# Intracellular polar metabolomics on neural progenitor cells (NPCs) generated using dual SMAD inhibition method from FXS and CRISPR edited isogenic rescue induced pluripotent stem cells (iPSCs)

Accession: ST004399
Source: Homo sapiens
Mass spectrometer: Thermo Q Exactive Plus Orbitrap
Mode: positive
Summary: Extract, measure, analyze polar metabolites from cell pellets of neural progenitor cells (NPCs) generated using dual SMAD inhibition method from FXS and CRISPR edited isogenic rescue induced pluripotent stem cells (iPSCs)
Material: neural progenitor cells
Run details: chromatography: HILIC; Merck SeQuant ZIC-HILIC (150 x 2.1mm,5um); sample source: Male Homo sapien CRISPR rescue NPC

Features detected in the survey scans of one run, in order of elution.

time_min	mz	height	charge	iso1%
8.05	91.054	1.4e5	-	-
8.05	131.082	1.4e5	-	-
8.05	222.112	1.4e5	-	-
8.05	168.065	1.1e5	-	-
8.07	343.164	6.2e5	-	-
8.07	154.134	6.0e5	-	-
8.07	128.118	6.0e5	-	-
8.07	70.066	5.5e5	-	-
8.07	151.086	4.3e5	-	-
8.07	179.118	3.7e5	-	-
8.07	193.097	3.6e5	-	-
8.07	141.139	3.5e5	-	-
8.07	317.193	2.7e5	-	-
8.07	340.153	2.4e5	-	-
8.07	229.129	2.3e5	-	-
8.07	130.123	2.0e5	-	-
8.07	168.113	1.9e5	-	-
8.07	212.212	1.7e5	-	-
8.07	215.223	1.6e5	-	-
8.07	146.129	1.5e5	-	-
8.07	249.144	1.4e5	-	-
8.10	149.080	3.5e5	-	-
8.10	192.113	3.2e5	-	-
8.10	150.077	2.6e5	-	-
8.10	358.218	2.4e5	-	-
8.10	406.131	2.4e5	-	-
8.10	236.139	2.3e5	-	-
8.10	73.077	2.0e5	-	-
8.10	268.186	1.9e5	-	-
8.10	167.154	1.9e5	-	-
8.10	163.086	1.3e5	-	-
8.10	252.048	1.2e5	-	-
8.12	89.079	4.9e5	-	-
8.12	348.070	4.5e5	-	-
8.12	191.040	4.2e5	-	-
8.12	146.165	3.6e5	-	-
8.12	217.129	2.5e5	-	-
8.12	112.039	1.9e5	-	-
8.12	132.030	1.6e5	-	-
8.12	151.096	1.4e5	-	-
8.14	152.032	6.6e5	-	-
8.14	144.982	5.3e5	-	-
8.14	146.980	3.0e5	-	-
8.14	142.134	2.8e5	-	-
8.14	239.160	2.1e5	-	-
8.14	222.181	1.8e5	-	-
8.14	118.134	1.7e5	-	-
8.14	315.115	1.6e5	-	-
8.14	179.064	1.4e5	-	-
8.14	134.118	9.8e4	-	-
8.14	277.199	9.1e4	-	-
8.17	130.042	6.4e5	-	-
8.17	84.047	4.2e5	-	-
8.17	147.086	3.4e5	-	-
8.17	73.790	3.3e5	-	-
8.17	107.061	2.6e5	-	-
8.17	147.064	2.3e5	-	-
8.17	170.058	2.2e5	-	-
8.17	83.050	1.9e5	-	-
8.17	114.077	1.2e5	-	-
8.19	686.097	6.5e5	1	23
8.19	130.035	4.8e5	-	-
8.19	128.071	4.7e5	-	-
8.19	218.128	4.1e5	-	-
8.19	130.097	3.6e5	-	-
8.19	156.065	3.1e5	-	-
8.19	147.020	2.9e5	-	-
8.19	130.064	2.8e5	-	-
8.19	116.107	2.4e5	-	-
8.19	132.149	2.3e5	-	-
8.19	247.106	2.1e5	-	-
8.19	158.096	2.0e5	-	-
8.19	126.074	2.0e5	-	-
8.19	367.150	1.9e5	-	-
8.19	124.076	1.8e5	-	-
8.19	255.155	1.8e5	-	-
8.19	213.094	1.3e5	-	-
8.19	708.078	1.1e5	-	-
8.19	141.051	9.2e4	-	-
8.21	79.042	3.4e5	-	-
8.21	111.044	2.7e5	-	-
8.21	210.072	1.9e5	-	-
8.21	104.109	1.6e5	-	-
8.21	139.050	1.4e5	-	-
8.21	105.045	1.3e5	-	-
8.24	80.050	6.3e5	-	-
8.24	103.087	6.1e5	-	-
8.24	73.790	5.5e5	-	-
8.24	185.032	4.7e5	-	-
8.24	173.092	4.1e5	-	-
8.24	126.022	4.1e5	-	-
8.24	289.187	4.1e5	-	-
8.24	265.166	2.5e5	-	-
8.24	524.057	2.2e5	-	-
8.24	358.164	2.0e5	-	-
8.24	170.081	1.8e5	-	-
8.24	724.083	1.6e5	-	-
8.24	154.086	1.6e5	-	-
8.24	82.066	1.6e5	-	-
8.24	331.092	1.4e5	-	-
8.24	240.180	1.4e5	-	-
8.24	273.108	1.4e5	-	-
8.24	168.066	1.3e5	-	-
8.24	294.043	1.3e5	-	-
8.26	85.029	6.0e5	-	-
8.26	187.126	3.9e5	-	-
8.26	428.036	3.6e5	-	-
8.26	85.042	3.4e5	-	-
8.26	456.245	3.2e5	-	-
8.26	98.060	3.1e5	-	-
8.26	374.214	2.7e5	-	-
8.26	278.065	2.6e5	-	-
8.26	235.634	2.4e5	-	-
8.26	342.165	2.3e5	-	-
8.26	226.050	2.1e5	-	-
8.26	95.013	2.1e5	-	-
8.26	174.128	1.8e5	-	-
8.26	140.071	1.6e5	-	-
8.26	73.902	1.5e5	-	-
8.26	226.118	1.4e5	-	-
8.26	124.041	1.4e5	-	-
8.26	186.196	1.3e5	-	-
8.26	125.082	9.7e4	-	-
8.29	190.118	3.5e5	-	-
8.29	130.059	3.5e5	-	-
8.29	304.161	2.1e5	-	-
8.29	189.123	1.8e5	-	-
8.29	156.113	1.8e5	-	-
8.29	147.062	1.7e5	-	-
8.29	373.171	1.5e5	-	-
8.29	372.319	1.5e5	-	-
8.29	112.076	1.3e5	-	-
8.29	94.066	1.3e5	-	-
8.29	133.057	1.2e5	-	-
8.29	120.091	9.5e4	-	-
8.31	130.060	3.2e5	-	-
8.31	512.282	2.8e5	-	-
8.31	244.165	2.7e5	-	-
8.31	137.059	1.8e5	-	-
8.31	168.113	1.5e5	-	-
8.31	161.128	1.4e5	-	-
8.31	190.050	1.3e5	-	-
8.31	138.066	1.1e5	-	-
8.31	164.070	1.1e5	-	-
8.31	283.122	9.6e4	-	-
8.33	87.056	5.8e5	-	-
8.33	106.106	5.4e5	-	-
8.33	255.097	5.0e5	-	-
8.33	381.079	4.4e5	-	-
8.33	239.102	4.2e5	-	-
8.33	208.108	3.2e5	-	-
8.33	238.118	2.9e5	-	-
8.33	225.053	2.8e5	-	-
8.33	116.035	2.6e5	-	-
8.33	272.171	2.6e5	-	-
8.33	381.224	2.5e5	-	-
8.33	167.081	2.4e5	-	-
8.33	207.076	2.3e5	-	-
8.33	360.149	2.0e5	-	-
8.33	227.102	1.7e5	-	-
8.33	198.124	1.7e5	-	-
8.33	222.043	1.4e5	-	-
8.33	209.092	1.4e5	-	-
8.33	127.039	1.3e5	-	-
8.33	165.122	1.3e5	-	-
8.33	87.064	1.3e5	-	-
8.33	257.113	1.3e5	-	-
8.33	230.140	1.2e5	-	-
8.33	184.144	1.2e5	-	-
8.33	222.112	1.1e5	-	-
8.33	175.086	1.1e5	-	-
8.33	208.060	1.1e5	-	-
8.33	205.119	1.1e5	-	-
8.33	112.095	1.0e5	-	-
8.33	191.116	1.0e5	-	-
8.33	149.107	9.2e4	-	-
8.36	211.107	5.9e5	-	-
8.36	576.193	5.3e5	1	24
8.36	225.087	5.1e5	-	-
8.36	180.113	3.3e5	-	-
8.36	167.118	2.5e5	-	-
8.36	409.230	2.4e5	-	-
8.36	210.124	2.2e5	-	-
8.36	163.086	2.2e5	-	-
8.36	243.097	1.9e5	-	-
8.36	222.181	1.3e5	-	-
8.36	145.050	1.2e5	-	-
8.36	277.199	9.2e4	-	-
8.36	387.199	8.2e4	-	-
8.38	280.186	5.1e5	-	-
8.38	178.134	3.2e5	-	-
8.38	129.139	1.3e5	-	-
8.38	118.090	1.2e5	-	-
8.38	175.144	1.1e5	-	-
8.38	194.092	9.2e4	-	-
8.40	164.067	2.3e5	-	-
8.40	344.066	1.9e5	-	-
8.40	204.134	1.9e5	-	-
8.40	329.193	1.6e5	-	-
8.40	172.060	1.5e5	-	-
